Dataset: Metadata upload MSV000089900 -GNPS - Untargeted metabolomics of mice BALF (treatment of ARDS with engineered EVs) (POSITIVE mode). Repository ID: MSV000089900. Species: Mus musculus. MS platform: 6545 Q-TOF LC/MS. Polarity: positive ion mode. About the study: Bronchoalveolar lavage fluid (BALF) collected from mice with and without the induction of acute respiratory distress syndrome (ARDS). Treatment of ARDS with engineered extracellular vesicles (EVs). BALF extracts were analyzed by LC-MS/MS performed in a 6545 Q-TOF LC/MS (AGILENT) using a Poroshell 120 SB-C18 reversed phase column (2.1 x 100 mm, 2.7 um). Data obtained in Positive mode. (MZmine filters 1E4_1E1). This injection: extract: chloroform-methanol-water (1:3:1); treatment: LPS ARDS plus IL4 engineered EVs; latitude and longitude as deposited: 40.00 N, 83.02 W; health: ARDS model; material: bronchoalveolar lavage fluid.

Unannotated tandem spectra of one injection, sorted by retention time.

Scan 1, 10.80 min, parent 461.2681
89.060 : 100; 133.086 : 42; 177.111 : 19; 144.077 : 18; 67.016 : 15; 221.143 : 9; 73.064 : 5; 461.262 : 5; 166.088 : 4; 135.104 : 4; 188.098 : 3; 232.118 : 3; 265.169 : 3; 161.118 : 2

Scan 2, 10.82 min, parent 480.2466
480.249 : 100; 414.203 : 39; 233.067 : 27; 89.060 : 24; 189.039 : 21; 141.092 : 15; 464.240 : 13; 117.090 : 12; 464.743 : 11; 277.093 : 10; 365.147 : 9; 414.701 : 9; 436.715 : 8; 86.094 : 7; 255.137 : 7; 348.141 : 5; 416.060 : 5; 435.094 : 4; 123.075 : 4; 103.034 : 4; 259.087 : 3; 171.112 : 3; 348.165 : 2

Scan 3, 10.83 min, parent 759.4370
759.434 : 100; 757.655 : 9; 756.411 : 6; 756.728 : 6; 757.215 : 5; 756.678 : 5; 757.059 : 4; 756.266 : 4; 756.896 : 4; 757.332 : 4; 757.485 : 4; 756.159 : 4; 700.666 : 4; 705.156 : 4; 747.878 : 4; 716.061 : 4; 751.281 : 4; 668.262 : 4; 730.054 : 4; 756.636 : 4; 741.460 : 4; 714.576 : 4; 727.745 : 4; 736.909 : 4; 754.604 : 4; 740.111 : 4; 734.176 : 4; 743.000 : 4

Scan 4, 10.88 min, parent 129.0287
97.006 : 100; 79.013 : 55; 56.942 : 37; 100.931 : 24; 68.983 : 17; 77.004 : 15; 109.025 : 11; 84.960 : 9; 56.989 : 6; 108.926 : 4; 55.929 : 2

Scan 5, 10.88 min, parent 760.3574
758.596 : 100; 758.511 : 66; 757.730 : 57; 758.273 : 55; 756.699 : 55; 758.420 : 50; 753.793 : 50; 756.832 : 37; 758.838 : 35; 755.891 : 34; 755.023 : 34; 757.210 : 33; 757.580 : 32; 758.729 : 32; 756.183 : 32; 749.966 : 32; 754.883 : 31; 755.704 : 30; 754.251 : 29; 754.726 : 29; 752.758 : 29; 745.164 : 29; 748.742 : 28; 749.434 : 28; 724.262 : 28; 698.072 : 28; 737.415 : 28; 746.075 : 28

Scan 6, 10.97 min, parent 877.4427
877.441 : 100; 875.477 : 14; 875.677 : 11; 875.620 : 8; 868.089 : 8; 853.615 : 8; 875.365 : 8; 875.906 : 7; 873.994 : 7; 870.349 : 7; 863.245 : 7; 874.599 : 7; 794.399 : 7; 867.913 : 7; 865.129 : 7; 872.418 : 7; 874.797 : 7; 758.792 : 7; 789.296 : 6; 807.214 : 5; 875.052 : 5; 870.784 : 4; 169.087 : 4; 834.699 : 4; 847.493 : 4; 874.927 : 3; 671.358 : 3; 383.213 : 3

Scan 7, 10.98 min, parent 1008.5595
1008.560 : 100; 1006.700 : 7; 1001.427 : 6; 978.971 : 6; 1006.588 : 6; 817.206 : 6; 992.424 : 6; 995.790 : 6; 995.152 : 6; 1006.532 : 5; 884.436 : 4; 1006.845 : 3; 1004.691 : 3; 746.732 : 3; 1007.011 : 2; 1003.209 : 1; 892.040 : 1

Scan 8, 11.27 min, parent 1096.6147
1096.615 : 100; 1094.219 : 7; 1094.740 : 6; 1063.631 : 6; 1094.155 : 6; 1093.942 : 6; 1094.934 : 6; 1094.430 : 6; 947.517 : 6; 1093.702 : 6; 1095.113 : 5; 1000.251 : 5; 1093.266 : 4; 1092.641 : 4; 1092.140 : 4; 1031.530 : 3; 1087.491 : 3; 953.742 : 2; 1085.483 : 2; 1093.579 : 2; 1000.564 : 1; 1093.813 : 1; 1092.331 : 1

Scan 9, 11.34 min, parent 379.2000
379.198 : 100; 89.060 : 6; 73.026 : 4; 174.072 : 4; 364.854 : 4; 262.130 : 4; 335.169 : 3; 233.068 : 3; 365.150 : 3; 271.127 : 2; 188.103 : 2; 144.075 : 2; 277.098 : 1; 240.117 : 1; 328.161 : 1; 133.088 : 1; 377.441 : 1; 87.041 : 1; 321.125 : 1; 337.173 : 1; 259.081 : 1; 377.371 : 1

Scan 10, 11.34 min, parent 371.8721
89.060 : 100; 174.073 : 56; 131.060 : 27; 152.062 : 25; 102.042 : 24; 130.044 : 21; 306.157 : 20; 133.086 : 19; 233.070 : 17; 144.075 : 17; 64.006 : 15; 292.133 : 14; 196.083 : 14; 175.072 : 13; 270.123 : 13; 58.959 : 8; 134.086 : 8; 210.116 : 7; 293.143 : 7; 328.669 : 7; 117.057 : 6; 262.128 : 5; 284.136 : 5; 177.114 : 4; 241.108 : 3; 72.082 : 3; 134.106 : 3; 151.861 : 3

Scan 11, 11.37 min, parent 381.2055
111.040 : 100; 89.060 : 48; 91.066 : 16; 199.097 : 15; 381.203 : 12; 175.054 : 12; 195.058 : 12; 221.080 : 10; 136.102 : 9; 263.111 : 8; 243.133 : 8; 67.014 : 5; 351.157 : 4; 209.074 : 4; 133.082 : 3; 119.086 : 3; 71.890 : 3; 99.042 : 3

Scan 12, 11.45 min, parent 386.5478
89.060 : 100; 131.059 : 96; 174.074 : 36; 196.088 : 30; 284.139 : 26; 306.152 : 21; 86.021 : 21; 210.108 : 19; 117.051 : 17; 64.006 : 17; 262.130 : 14; 113.060 : 12; 133.082 : 11; 277.097 : 11; 359.188 : 11; 240.113 : 10; 130.051 : 9; 152.057 : 9; 144.078 : 9; 358.681 : 8; 171.034 : 8; 283.132 : 8; 381.192 : 7; 261.115 : 7

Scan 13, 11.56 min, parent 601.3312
601.331 : 100; 596.860 : 3; 593.344 : 3; 595.208 : 2; 596.773 : 2; 590.053 : 2; 133.088 : 1; 89.060 : 1; 232.128 : 1; 355.206 : 1; 221.138 : 1; 592.323 : 1; 459.959 : 1

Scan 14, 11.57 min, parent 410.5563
111.041 : 100; 177.079 : 31; 133.055 : 30; 89.060 : 26; 155.065 : 23; 199.083 : 19; 67.014 : 14; 361.788 : 13; 145.067 : 12; 175.055 : 10; 90.985 : 10; 395.183 : 10; 309.132 : 7; 275.084 : 7; 177.107 : 6; 378.992 : 5; 217.090 : 5; 333.185 : 4; 131.065 : 4; 110.043 : 4; 237.057 : 4

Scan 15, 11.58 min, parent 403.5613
265.161 : 100; 89.059 : 83; 375.726 : 69; 368.869 : 67; 243.150 : 63; 373.864 : 49; 210.112 : 45; 338.859 : 40; 359.859 : 38; 397.235 : 36; 199.125 : 36; 235.790 : 34; 177.110 : 30; 342.756 : 29

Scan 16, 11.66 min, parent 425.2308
425.227 : 100; 111.043 : 21; 89.061 : 17; 131.029 : 11; 133.085 : 10; 178.112 : 9; 144.075 : 9; 177.083 : 8; 175.055 : 8; 219.075 : 7; 232.124 : 7; 199.090 : 6; 73.064 : 6; 166.082 : 5; 165.081 : 5; 200.103 : 4; 132.056 : 4; 151.034 : 4; 395.787 : 4; 134.085 : 3; 410.214 : 3; 195.064 : 2; 134.054 : 2; 219.108 : 2; 375.203 : 2; 149.011 : 2; 263.101 : 2

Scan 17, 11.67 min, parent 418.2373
418.237 : 100; 232.130 : 2; 155.064 : 2; 133.083 : 1; 89.060 : 1; 338.847 : 1; 188.103 : 1; 144.074 : 1; 221.137 : 1; 265.139 : 1

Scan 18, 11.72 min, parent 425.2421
177.112 : 100; 199.123 : 86; 221.143 : 78; 232.130 : 71; 89.060 : 51; 276.158 : 49; 411.229 : 46; 298.164 : 45; 133.089 : 43; 199.090 : 39; 302.176 : 37; 166.091 : 36

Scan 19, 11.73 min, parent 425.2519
425.251 : 100; 232.134 : 2; 188.103 : 1; 144.078 : 1; 419.251 : 1; 302.177 : 1; 199.148 : 1; 221.143 : 1; 346.207 : 1; 345.877 : 1; 276.153 : 1; 199.129 : 1; 243.158 : 1; 177.110 : 1; 135.098 : 1; 210.124 : 1; 166.095 : 1; 273.161 : 1

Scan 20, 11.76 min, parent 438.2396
438.236 : 100; 89.060 : 20; 133.087 : 11; 67.013 : 6; 233.069 : 4; 102.067 : 3; 218.101 : 3; 177.113 : 3; 58.040 : 3; 349.847 : 3; 221.138 : 2; 321.121 : 2; 108.032 : 2; 424.262 : 2; 240.110 : 2; 210.118 : 2; 144.080 : 2; 423.127 : 2; 413.272 : 2; 234.071 : 2; 303.108 : 2; 436.214 : 1; 188.103 : 1; 189.046 : 1; 116.948 : 1; 262.126 : 1

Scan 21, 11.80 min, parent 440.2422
124.081 : 100; 73.025 : 68; 434.247 : 65; 272.803 : 64; 257.802 : 64; 298.163 : 62; 89.059 : 52; 133.083 : 50; 208.231 : 50; 166.091 : 48; 425.233 : 48; 377.178 : 46; 146.091 : 43; 177.114 : 43; 431.812 : 41; 276.158 : 36; 87.043 : 35

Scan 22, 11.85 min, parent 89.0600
89.060 : 100; 60.955 : 51

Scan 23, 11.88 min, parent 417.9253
417.924 : 100; 221.139 : 7; 265.166 : 4; 287.180 : 3; 243.152 : 3; 102.068 : 3; 199.126 : 2; 133.088 : 2; 124.081 : 2; 177.111 : 2; 309.199 : 1; 89.057 : 1; 73.029 : 1; 397.244 : 1; 295.183 : 1; 155.099 : 1; 354.218 : 1

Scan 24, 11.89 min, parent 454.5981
89.059 : 100; 447.943 : 78; 254.143 : 76; 257.813 : 69; 133.087 : 68; 155.080 : 63; 448.279 : 58; 243.143 : 57; 146.091 : 50; 276.158 : 43; 221.137 : 42; 415.254 : 40; 265.172 : 39; 134.087 : 38; 175.096 : 38; 345.866 : 37; 144.074 : 34; 448.242 : 32; 232.123 : 32; 438.244 : 28; 278.313 : 26; 452.531 : 24; 393.209 : 23

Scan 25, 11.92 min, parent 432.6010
243.153 : 100; 177.114 : 64; 199.125 : 38; 133.086 : 30; 287.176 : 30; 80.056 : 24; 309.190 : 22; 89.060 : 21; 221.140 : 19; 265.165 : 14; 102.070 : 11; 331.209 : 11; 419.256 : 11; 288.154 : 11; 117.088 : 10; 415.255 : 10; 375.724 : 9; 155.099 : 8

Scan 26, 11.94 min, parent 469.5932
111.042 : 100; 67.015 : 39; 89.061 : 35; 175.054 : 34; 133.054 : 27; 80.053 : 19; 177.081 : 19; 221.111 : 18; 131.029 : 17; 134.087 : 15; 73.063 : 13; 281.093 : 12; 219.081 : 12; 133.084 : 11; 198.150 : 11; 463.971 : 10; 195.059 : 10; 117.091 : 10; 219.055 : 9; 177.109 : 9; 244.098 : 8; 155.071 : 8; 189.042 : 7; 393.149 : 7; 288.063 : 6

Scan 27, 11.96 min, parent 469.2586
469.263 : 100; 389.898 : 2; 320.188 : 1; 462.948 : 1; 175.054 : 1; 213.108 : 1; 133.086 : 1; 379.934 : 1; 375.215 : 1

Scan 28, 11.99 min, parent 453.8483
453.848 : 100; 447.271 : 5; 276.153 : 2; 444.838 : 2; 343.309 : 1; 301.846 : 1

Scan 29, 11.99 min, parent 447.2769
447.276 : 100; 243.153 : 4; 221.139 : 4; 177.113 : 4; 265.165 : 4; 89.060 : 3; 287.176 : 2; 309.192 : 1; 80.053 : 1; 199.126 : 1; 266.167 : 1; 168.107 : 1; 330.196 : 1; 73.065 : 1; 133.085 : 1; 441.290 : 1; 397.246 : 1; 381.990 : 1; 419.259 : 1

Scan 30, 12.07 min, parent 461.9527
461.953 : 100; 221.140 : 6; 265.171 : 4; 309.193 : 3; 199.129 : 3; 243.154 : 2; 89.060 : 2; 177.113 : 2; 133.086 : 1; 80.054 : 1; 419.761 : 1; 102.070 : 1; 339.211 : 1; 459.285 : 1; 124.082 : 1; 397.248 : 1; 287.176 : 1; 376.238 : 1; 279.847 : 1; 331.204 : 1; 441.772 : 1; 131.072 : 1

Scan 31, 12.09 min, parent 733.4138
733.409 : 100; 703.415 : 2; 729.886 : 2; 730.758 : 2; 713.647 : 2; 723.255 : 2; 91.076 : 1; 305.162 : 1; 309.193 : 1; 703.988 : 1; 597.346 : 1; 133.086 : 1

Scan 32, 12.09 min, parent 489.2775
489.276 : 100; 351.190 : 1; 459.923 : 1; 483.950 : 1; 133.086 : 1; 210.117 : 1; 460.250 : 1; 484.532 : 1; 285.141 : 1; 336.659 : 1; 309.187 : 1

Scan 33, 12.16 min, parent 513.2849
513.285 : 100; 506.946 : 2; 243.156 : 2; 177.085 : 1; 309.157 : 1; 509.097 : 1; 462.782 : 1; 459.283 : 1; 331.188 : 1

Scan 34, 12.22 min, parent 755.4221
755.421 : 100; 751.318 : 3; 751.190 : 3; 474.272 : 2; 265.165 : 2; 683.020 : 1; 262.122 : 1; 750.501 : 1; 525.284 : 1; 133.087 : 1; 372.688 : 1; 570.310 : 1; 177.111 : 1; 254.146 : 1; 749.416 : 1

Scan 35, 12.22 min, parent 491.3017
491.303 : 100; 221.139 : 4; 265.165 : 3; 199.127 : 2; 243.154 : 2; 177.114 : 2; 133.086 : 2; 287.179 : 1; 309.193 : 1; 89.061 : 1; 441.271 : 1; 353.221 : 1; 155.098 : 1; 124.080 : 1; 102.068 : 1; 397.243 : 1; 332.043 : 1; 294.845 : 1

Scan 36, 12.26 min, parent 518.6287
518.628 : 100; 513.308 : 2; 302.184 : 2; 233.794 : 1; 243.147 : 1; 89.059 : 1; 504.288 : 1; 177.113 : 1; 438.235 : 1; 470.427 : 1; 309.189 : 1; 249.133 : 1; 175.086 : 1; 430.961 : 1; 487.110 : 1

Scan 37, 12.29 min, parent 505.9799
505.979 : 100; 221.139 : 4; 265.166 : 3; 309.193 : 2; 243.155 : 2; 287.180 : 2; 133.085 : 2; 199.128 : 2; 503.310 : 1; 177.114 : 1; 353.214 : 1; 397.248 : 1; 331.208 : 1; 124.081 : 1; 155.099 : 1; 375.230 : 1; 168.109 : 1; 102.066 : 1

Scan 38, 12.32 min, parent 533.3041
533.303 : 100; 233.792 : 2; 321.839 : 2; 528.312 : 1; 395.222 : 1; 518.623 : 1; 337.206 : 1; 190.119 : 1; 513.339 : 1; 513.308 : 1; 512.626 : 1; 219.121 : 1; 210.112 : 1; 410.232 : 1; 117.093 : 1; 373.271 : 1; 342.694 : 1

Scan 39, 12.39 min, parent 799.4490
799.447 : 100; 795.747 : 3; 795.542 : 3; 796.034 : 3; 795.384 : 3; 794.012 : 3; 707.232 : 3; 768.736 : 2; 767.251 : 2; 791.450 : 1; 474.274 : 1; 748.432 : 1; 223.126 : 1; 796.879 : 1; 795.833 : 1; 778.605 : 1; 796.133 : 1; 758.775 : 1; 783.541 : 1; 703.414 : 1

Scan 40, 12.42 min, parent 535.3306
535.330 : 100; 265.165 : 3; 221.139 : 2; 199.127 : 2; 243.157 : 2; 287.181 : 2; 133.087 : 1; 177.112 : 1; 331.205 : 1; 419.263 : 1; 309.190 : 1; 89.059 : 1; 441.276 : 1

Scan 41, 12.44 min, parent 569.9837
569.985 : 100; 549.997 : 3; 550.669 : 2; 550.350 : 1; 485.039 : 1; 199.126 : 1; 133.086 : 1; 221.135 : 1; 325.127 : 1

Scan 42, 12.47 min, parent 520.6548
520.655 : 100; 221.141 : 5; 265.161 : 4; 243.156 : 4; 463.290 : 3; 89.060 : 3; 234.148 : 3; 87.042 : 2; 80.056 : 2; 419.752 : 2; 516.822 : 2; 397.743 : 1; 177.116 : 1; 199.120 : 1; 287.184 : 1; 361.787 : 1; 133.083 : 1; 441.768 : 1; 307.931 : 1; 353.217 : 1; 219.124 : 1; 177.907 : 1; 451.018 : 1; 450.454 : 1; 507.821 : 1; 222.141 : 1

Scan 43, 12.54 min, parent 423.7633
423.764 : 100; 177.114 : 10; 221.139 : 8; 89.060 : 6; 309.192 : 5; 133.087 : 5; 353.216 : 5; 124.084 : 5; 243.152 : 5; 265.170 : 4; 199.126 : 3; 287.682 : 3; 155.100 : 3; 102.067 : 3; 287.181 : 3; 375.229 : 3; 331.201 : 3; 303.182 : 3; 323.862 : 3; 80.057 : 2; 58.042 : 2; 279.841 : 2; 280.849 : 2; 361.216 : 2; 324.202 : 2; 117.090 : 2; 156.102 : 2; 371.226 : 2

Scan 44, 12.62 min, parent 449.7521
449.751 : 100; 445.775 : 34; 446.025 : 26; 446.281 : 5; 243.151 : 4; 435.017 : 2; 437.278 : 2; 199.124 : 2; 434.768 : 2; 434.992 : 2; 221.138 : 2; 446.138 : 2; 368.230 : 2; 265.165 : 2; 276.161 : 2; 415.265 : 2; 315.201 : 2; 135.088 : 1; 168.107 : 1; 177.111 : 1; 345.872 : 1; 438.992 : 1; 405.216 : 1; 89.061 : 1; 425.725 : 1; 133.087 : 1; 338.874 : 1; 279.831 : 1

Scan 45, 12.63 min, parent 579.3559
579.355 : 100; 221.143 : 2; 89.060 : 2; 243.153 : 2; 199.126 : 2; 287.180 : 2; 265.167 : 2; 155.100 : 1; 441.261 : 1; 544.349 : 1; 463.287 : 1; 133.086 : 1; 279.838 : 1; 464.282 : 1; 102.067 : 1; 375.233 : 1; 236.149 : 1; 411.918 : 1; 195.124 : 1; 527.307 : 1; 175.099 : 1; 73.063 : 1; 309.191 : 1

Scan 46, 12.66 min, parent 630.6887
630.688 : 100; 616.000 : 1; 610.004 : 1; 624.358 : 1; 89.058 : 1; 629.085 : 1; 508.277 : 1; 623.335 : 1; 609.013 : 1; 614.695 : 1; 614.983 : 1; 576.304 : 1

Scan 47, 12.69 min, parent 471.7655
471.765 : 100; 467.786 : 3; 456.773 : 3; 466.752 : 2; 457.269 : 2; 284.128 : 2; 468.049 : 2; 221.138 : 2; 177.111 : 2; 447.384 : 2; 357.188 : 2; 214.107 : 2; 133.083 : 2; 450.258 : 2; 199.121 : 1; 60.082 : 1; 467.014 : 1; 277.100 : 1; 299.171 : 1; 372.188 : 1; 467.042 : 1

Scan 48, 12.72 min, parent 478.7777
478.779 : 100; 474.033 : 3; 473.774 : 2; 177.115 : 2; 199.127 : 2; 474.281 : 2; 439.255 : 1; 320.187 : 1; 435.386 : 1; 467.009 : 1; 133.086 : 1; 455.930 : 1; 131.062 : 1; 447.342 : 1; 430.502 : 1; 89.059 : 1; 378.352 : 1; 166.091 : 1; 360.879 : 1; 473.515 : 1; 243.151 : 1; 474.539 : 1; 298.167 : 1; 275.146 : 1; 467.277 : 1; 265.162 : 1; 265.142 : 1; 316.851 : 1

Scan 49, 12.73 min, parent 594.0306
594.030 : 100; 265.166 : 4; 133.087 : 3; 221.140 : 3; 419.257 : 2; 199.124 : 2; 243.152 : 2; 89.060 : 2; 463.291 : 2; 177.111 : 1; 441.265 : 1; 309.688 : 1; 574.353 : 1; 551.332 : 1; 155.101 : 1; 397.249 : 1; 287.180 : 1; 371.221 : 1; 463.778 : 1; 353.224 : 1; 415.264 : 1; 87.046 : 1; 579.684 : 1; 117.087 : 1; 472.304 : 1; 529.323 : 1

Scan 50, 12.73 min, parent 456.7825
456.782 : 100; 221.139 : 6; 265.165 : 6; 243.153 : 5; 199.126 : 5; 279.844 : 4; 177.112 : 3; 309.196 : 3; 133.086 : 3; 398.823 : 2; 324.201 : 2; 347.180 : 2; 338.881 : 2; 368.222 : 2; 81.057 : 1; 124.085 : 1; 323.871 : 1; 270.072 : 1; 102.067 : 1; 441.270 : 1; 280.181 : 1; 212.128 : 1; 117.090 : 1; 190.121 : 1; 353.227 : 1; 364.228 : 1; 87.041 : 1; 331.204 : 1

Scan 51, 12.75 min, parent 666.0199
666.022 : 100; 650.684 : 15; 651.016 : 11; 651.355 : 5; 657.512 : 3; 663.085 : 3; 645.360 : 3; 662.903 : 3; 657.363 : 2; 661.505 : 2; 608.931 : 2; 629.014 : 2; 659.698 : 1; 629.247 : 1; 616.365 : 1; 646.057 : 1; 663.208 : 1; 658.992 : 1; 277.095 : 1; 661.559 : 1; 644.371 : 1; 656.963 : 1; 661.254 : 1; 658.803 : 1; 644.680 : 1; 650.910 : 1; 645.713 : 1; 649.675 : 1
